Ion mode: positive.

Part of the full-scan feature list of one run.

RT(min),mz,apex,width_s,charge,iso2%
17.71,503.419,2.0e1,7,-,-
17.71,447.896,2.0e1,3,-,-
17.72,629.563,6.6e1,6,-,-
17.72,641.561,5.1e1,5,-,-
17.72,669.611,5.1e1,6,-,-
17.72,532.473,5.0e1,2,-,-
17.72,599.508,4.5e1,8,-,-
17.72,697.610,4.1e1,6,-,-
17.72,494.452,3.8e1,4,-,-
17.72,528.538,3.6e1,6,-,-
17.72,527.523,3.0e1,4,-,-
17.72,748.752,2.9e1,3,-,-
17.72,431.921,2.2e1,3,-,-
17.72,614.552,6.7e1,6,-,-
17.72,600.534,6.6e1,10,-,-
17.72,669.592,5.5e1,10,-,-
17.72,573.497,4.9e1,3,-,-
17.72,626.551,4.6e1,6,-,-
17.72,694.495,4.3e1,4,-,-
17.72,401.935,4.3e1,8,-,-
17.72,541.531,4.1e1,6,-,-
17.72,683.602,3.7e1,7,-,-
17.72,421.327,3.3e1,5,-,-
17.72,495.456,2.4e1,5,-,-
17.72,672.833,1.8e1,5,-,-
17.72,503.428,1.8e1,6,-,-
17.73,677.664,6.1e1,8,-,-
17.73,720.724,5.5e1,3,-,-
17.73,557.452,3.1e1,8,-,-
17.73,839.816,3.0e1,6,-,-
17.73,754.691,2.4e1,4,-,-
17.73,650.820,2.1e1,5,-,-
17.74,734.752,6.5e1,5,-,-
17.74,525.505,5.1e1,6,-,-
17.74,691.665,5.0e1,6,-,-
17.74,1246.740,4.1e1,5,-,-
17.74,710.629,4.0e1,3,-,-
17.74,1074.739,3.1e1,3,-,-
17.74,446.879,1.7e1,5,-,-
17.74,1144.757,1.6e1,4,-,-
17.75,675.642,6.8e1,5,-,-
17.75,628.566,6.7e1,9,-,-
17.75,539.518,6.6e1,4,-,-
17.75,520.472,5.4e1,7,-,-
17.75,535.484,4.9e1,11,-,-
17.75,498.492,4.6e1,7,-,-
17.75,584.587,4.5e1,5,-,-
17.75,741.865,4.5e1,6,-,-
17.75,508.479,4.5e1,4,-,-
17.75,640.654,4.3e1,5,-,-
17.75,521.463,4.1e1,4,-,-
17.75,518.456,3.6e1,5,-,-
17.75,338.328,2.8e1,5,-,-
17.75,786.759,2.8e1,5,-,-
17.75,500.507,2.6e1,7,-,-
17.75,709.610,2.5e1,4,-,-
17.75,530.834,2.5e1,4,-,-
17.75,490.425,2.3e1,9,-,-
17.75,357.260,1.7e1,3,-,-
17.75,227.954,1.6e1,3,-,-
17.76,577.539,7.4e1,10,-,-
17.76,534.488,7.4e1,7,-,-
17.76,635.615,7.2e1,5,-,-
17.76,700.646,6.9e1,3,-,-
17.76,601.530,6.3e1,7,-,-
17.76,713.658,3.8e1,9,-,-
17.76,516.443,2.6e1,4,-,-
17.77,612.614,5.9e1,4,-,-
17.77,413.265,4.6e1,4,-,-
17.77,742.696,3.9e1,5,-,-
17.77,509.474,3.6e1,6,-,-
17.77,326.876,2.5e1,6,-,-
17.77,515.518,1.6e1,4,-,-
17.77,611.611,5.8e1,4,-,-
17.77,712.657,4.6e1,3,-,-
17.77,495.463,3.5e1,4,-,-
17.77,731.708,2.9e1,8,-,-
17.78,522.488,7.4e1,5,-,-
17.78,642.578,7.1e1,4,-,-
17.78,551.523,6.7e1,9,-,-
17.78,512.504,5.9e1,15,-,-
17.78,730.693,5.0e1,7,-,-
17.78,537.501,4.8e1,3,-,-
17.78,494.462,3.0e1,4,-,-
17.78,470.465,2.7e1,10,-,-
17.78,467.426,1.3e1,5,-,-
17.79,587.511,7.0e1,8,-,-
17.79,657.595,6.3e1,4,-,-
17.79,668.594,4.5e1,9,-,-
17.79,739.651,1.8e1,4,-,-
17.80,682.631,5.8e1,3,-,-
17.82,283.899,6.9e1,2,-,-
17.82,107.961,5.9e1,2,-,-
17.82,104.505,4.1e1,2,-,-
17.82,261.868,3.0e1,4,-,-
17.83,117.959,5.5e1,3,-,-
17.83,178.988,4.7e1,4,-,-
17.83,286.894,3.9e1,4,-,-
17.83,566.701,3.3e1,3,-,-
17.83,545.699,2.9e1,2,-,-
17.83,391.785,3.7e1,2,-,-
17.83,127.964,2.6e1,7,-,-
17.84,142.960,4.9e1,4,-,-
17.84,520.702,2.8e1,4,-,-
17.85,165.986,6.3e1,4,-,-
17.85,358.808,6.3e1,4,-,-
17.85,126.965,5.2e1,9,-,-
17.86,122.964,1.6e1,4,-,-
17.87,163.989,3.3e1,9,-,-
17.88,239.884,5.9e1,6,-,-
17.88,254.908,5.3e1,5,-,-
17.88,370.827,3.6e1,5,-,-
17.88,391.791,2.4e1,3,-,-
17.88,214.886,2.1e1,3,-,-
17.88,211.894,1.8e1,3,-,-
17.88,359.806,2.2e1,3,-,-
17.89,133.929,7.4e1,4,-,-
17.89,294.857,6.1e1,3,-,-
17.89,253.903,3.0e1,3,-,-
17.90,109.019,2.3e1,12,-,-
17.91,165.984,3.4e1,3,-,-
17.91,480.697,1.7e1,3,-,-
17.91,494.704,1.3e1,6,-,-
17.92,110.519,5.0e1,12,-,-
17.92,408.782,4.2e1,8,-,-
17.92,262.852,3.2e1,4,-,-
17.92,146.976,2.8e1,7,-,-
17.92,301.888,2.2e1,2,-,-
17.92,127.967,2.0e1,6,-,-
17.93,171.992,7.2e1,15,-,-
17.93,112.957,6.8e1,9,-,-
17.94,287.886,6.6e1,7,-,-
17.94,127.452,2.4e1,8,-,-
17.94,103.952,1.6e1,2,-,-
17.94,122.960,1.4e1,4,-,-
17.95,414.739,6.3e1,7,-,-
17.95,156.972,5.7e1,3,-,-
17.95,652.650,2.1e1,6,-,-
17.95,134.476,2.0e1,5,-,-
17.95,136.460,2.0e1,17,-,-
17.96,210.924,5.7e1,3,-,-
17.96,236.939,4.7e1,12,-,-
17.96,137.984,2.8e1,5,-,-
17.96,537.700,1.8e1,5,-,-
17.96,301.843,1.8e1,7,-,-
17.97,153.951,2.8e1,7,-,-
17.97,173.943,1.7e1,5,-,-
17.98,171.989,6.2e1,6,-,-
17.98,185.961,5.4e1,4,-,-
17.98,206.425,2.1e1,4,-,-
17.98,211.929,1.6e1,3,-,-
17.98,369.739,1.5e1,3,-,-
17.98,672.631,1.1e1,4,-,-
17.99,338.838,6.0e1,9,-,-
17.99,210.919,5.7e1,6,-,-
17.99,133.970,2.4e1,11,-,-
17.99,456.769,1.6e1,4,-,-
17.99,122.964,1.5e1,7,-,-
17.99,597.627,1.3e1,7,-,-
17.99,129.951,1.2e1,3,-,-
17.99,451.778,3.0e1,10,-,-
17.99,144.934,2.7e1,6,-,-
17.99,151.950,2.5e1,6,-,-
17.99,457.760,2.0e1,5,-,-
17.99,420.773,1.5e1,4,-,-
17.99,572.659,1.3e1,7,-,-
18.00,386.829,6.1e1,7,-,-
18.00,305.863,5.5e1,6,-,-
18.00,223.908,3.8e1,7,-,-
18.00,249.386,2.9e1,8,2,-
18.00,648.588,1.3e1,5,-,-
18.01,165.444,5.9e1,10,-,-
18.01,145.930,3.5e1,8,-,-
18.01,153.941,2.6e1,5,-,-
18.01,607.638,2.4e1,6,-,-
18.01,166.443,1.3e1,4,-,-
18.02,125.469,2.9e1,6,-,-
18.02,578.649,2.7e1,5,-,-
18.03,310.848,6.8e1,8,-,-
18.03,143.961,4.8e1,9,-,-
18.03,149.950,4.2e1,11,-,-
18.03,415.742,2.7e1,5,-,-
18.03,427.774,2.2e1,4,-,-
18.03,241.385,1.7e1,3,-,-
18.03,209.913,1.3e1,4,-,-
18.04,203.391,1.7e1,3,-,-
18.04,291.844,1.6e1,2,-,-
18.05,117.935,2.7e1,8,-,-
18.05,486.735,2.2e1,5,-,-
18.05,304.883,1.9e1,4,-,-
18.05,412.761,1.8e1,10,-,-
18.05,599.650,1.3e1,3,-,-
18.05,410.766,4.0e1,10,-,-
18.05,148.465,1.4e1,5,-,-
18.06,414.742,5.6e1,8,-,-
18.06,140.952,1.8e1,9,-,-
18.07,114.966,7.4e1,24,-,-
18.08,127.456,1.5e1,7,-,-
18.09,125.468,2.3e1,6,-,-
18.09,151.942,1.7e1,5,-,-
18.10,363.793,3.9e1,4,-,-
18.10,308.854,1.9e1,5,-,-
18.10,131.927,1.8e1,6,-,-
18.10,195.915,1.7e1,4,-,-
18.10,176.968,1.2e1,6,-,-
18.10,131.932,2.5e1,7,-,-
18.10,304.889,2.3e1,4,-,-
18.10,318.787,1.2e1,7,-,-
18.11,293.837,7.1e1,4,-,-
18.11,259.886,4.2e1,4,-,-
18.12,276.890,2.1e1,6,-,-
18.12,244.867,1.9e1,5,-,-
18.12,108.961,1.1e1,5,-,-
18.13,256.878,1.9e1,5,-,-
18.14,210.916,3.0e1,4,-,-
18.15,293.843,5.2e1,8,-,-
18.15,259.880,3.1e1,5,-,-
18.16,453.763,1.7e1,4,-,-
18.18,131.974,2.0e1,4,-,-
18.18,144.933,1.8e1,7,-,-
18.18,260.873,1.6e1,4,-,-
18.19,112.956,4.1e1,17,-,-
18.19,241.877,2.0e1,9,-,-
18.19,244.862,1.3e1,4,-,-
18.20,140.949,1.4e1,6,-,-
18.21,117.938,3.5e1,5,-,-
18.21,112.015,1.3e1,7,-,-
18.21,143.957,4.4e1,16,-,-
18.21,126.962,1.6e1,4,-,-
18.22,259.888,1.8e1,4,-,-
18.23,363.788,3.1e1,10,-,-
18.25,139.966,5.8e1,13,-,-
18.25,131.928,1.5e1,4,-,-
18.26,144.986,1.2e1,5,-,-
18.27,156.962,2.0e1,8,-,-
18.27,210.916,1.9e1,4,-,-
18.27,143.960,4.1e1,4,-,-
18.28,118.943,2.5e1,7,-,-
18.29,385.831,1.3e1,3,-,-
18.30,258.881,7.3e1,3,-,-
18.30,246.860,5.6e1,6,-,-
18.30,145.932,5.3e1,12,-,-
18.30,410.771,1.3e1,5,-,-
18.31,193.918,6.8e1,16,-,-
18.31,210.920,1.4e1,3,-,-
18.32,159.965,4.9e1,7,-,-
18.32,131.975,1.2e1,4,-,-
18.33,339.828,1.5e1,5,-,-
18.33,137.963,1.1e1,4,-,-
18.34,241.876,1.8e1,4,-,-
18.34,303.878,1.6e1,5,-,-
18.35,149.946,1.3e1,4,-,-
18.36,151.948,1.4e1,4,-,-
18.38,143.959,4.6e1,7,-,-
18.38,135.943,2.0e1,5,-,-
18.39,258.881,6.6e1,11,-,-
18.40,408.778,1.5e1,8,-,-
18.40,276.896,1.4e1,9,-,-
18.41,135.946,2.2e1,3,-,-
18.42,117.934,4.2e1,24,-,-
18.42,100.934,1.6e1,6,-,-
18.43,338.837,3.1e1,7,-,-
18.44,145.932,4.5e1,6,-,-
18.45,118.943,4.6e1,4,-,-
18.46,159.966,4.0e1,11,-,-
18.47,107.951,1.7e1,4,-,-
18.48,163.940,1.2e1,3,-,-
18.49,182.973,3.4e1,4,-,-
18.50,246.860,3.0e1,12,-,-
18.52,100.931,1.9e1,7,-,-
18.52,107.948,1.8e1,5,-,-
18.53,135.941,2.9e1,8,-,-
18.53,146.934,1.7e1,7,-,-
18.54,142.957,4.1e1,14,-,-
18.54,293.846,1.3e1,6,-,-
18.57,112.963,1.2e1,3,-,-
18.59,117.930,3.4e1,4,-,-
18.60,193.916,3.3e1,4,-,-
18.62,146.939,2.5e1,5,-,-
18.62,100.930,2.0e1,10,-,-
18.63,143.960,4.2e1,8,-,-
18.65,146.934,1.9e1,7,-,-
18.66,118.941,6.3e1,40,-,-
18.68,135.941,2.7e1,3,-,-
18.68,107.949,2.3e1,5,-,-
18.68,114.964,1.3e1,4,-,-
18.69,145.933,4.8e1,11,-,-
18.69,193.920,2.8e1,14,-,-
18.69,159.964,2.5e1,5,-,-
18.69,163.941,2.0e1,14,-,-
18.69,112.958,1.3e1,9,-,-
18.70,263.862,2.0e1,7,-,-
18.70,159.970,2.6e1,5,-,-
18.72,186.955,4.1e1,10,-,-
18.73,139.959,2.3e1,6,-,-
18.76,246.858,1.9e1,4,-,-
18.77,159.965,2.5e1,8,-,-
18.78,139.963,2.7e1,8,-,-
18.80,130.964,4.5e1,7,-,-
18.84,263.865,1.7e1,7,-,-
18.86,143.959,3.9e1,8,-,-
18.86,142.963,2.0e1,6,-,-
18.87,154.961,1.3e1,3,-,-
18.87,142.955,1.9e1,4,-,-
18.87,195.903,1.1e1,3,-,-
18.88,145.930,4.1e1,4,-,-
18.90,159.970,1.6e1,4,-,-
18.92,130.963,3.2e1,5,-,-
18.92,163.938,1.3e1,5,-,-
18.92,186.953,2.5e1,4,-,-
18.95,146.937,2.9e1,2,-,-
18.98,135.944,4.0e1,31,-,-
18.98,130.966,3.4e1,3,-,-
19.03,100.930,1.9e1,9,-,-
19.03,163.931,1.1e1,4,-,-
19.05,263.867,1.5e1,5,-,-
19.08,128.948,4.0e1,17,-,-
19.11,107.949,2.3e1,12,-,-
19.11,114.972,1.1e1,5,-,-
19.12,258.876,1.9e1,4,-,-
19.14,186.956,2.5e1,8,-,-
19.17,114.963,1.4e1,4,-,-
19.20,139.958,1.4e1,8,-,-
19.22,145.927,4.3e1,9,-,-
19.24,146.936,2.6e1,9,-,-
19.25,130.968,3.1e1,12,-,-
19.25,100.930,1.3e1,10,-,-
19.27,186.951,2.7e1,3,-,-
19.29,159.968,1.6e1,8,-,-
19.31,145.951,1.4e1,3,-,-
19.31,142.959,2.3e1,22,-,-
19.32,163.937,2.0e1,12,-,-
19.35,146.934,2.7e1,7,-,-
19.35,149.951,1.7e1,5,-,-
19.36,107.946,2.2e1,8,-,-
19.36,118.941,5.6e1,21,-,-
19.36,145.931,5.1e1,6,-,-
19.38,143.954,2.4e1,7,-,-
19.41,118.939,3.9e1,4,-,-
19.43,186.954,3.2e1,8,-,-
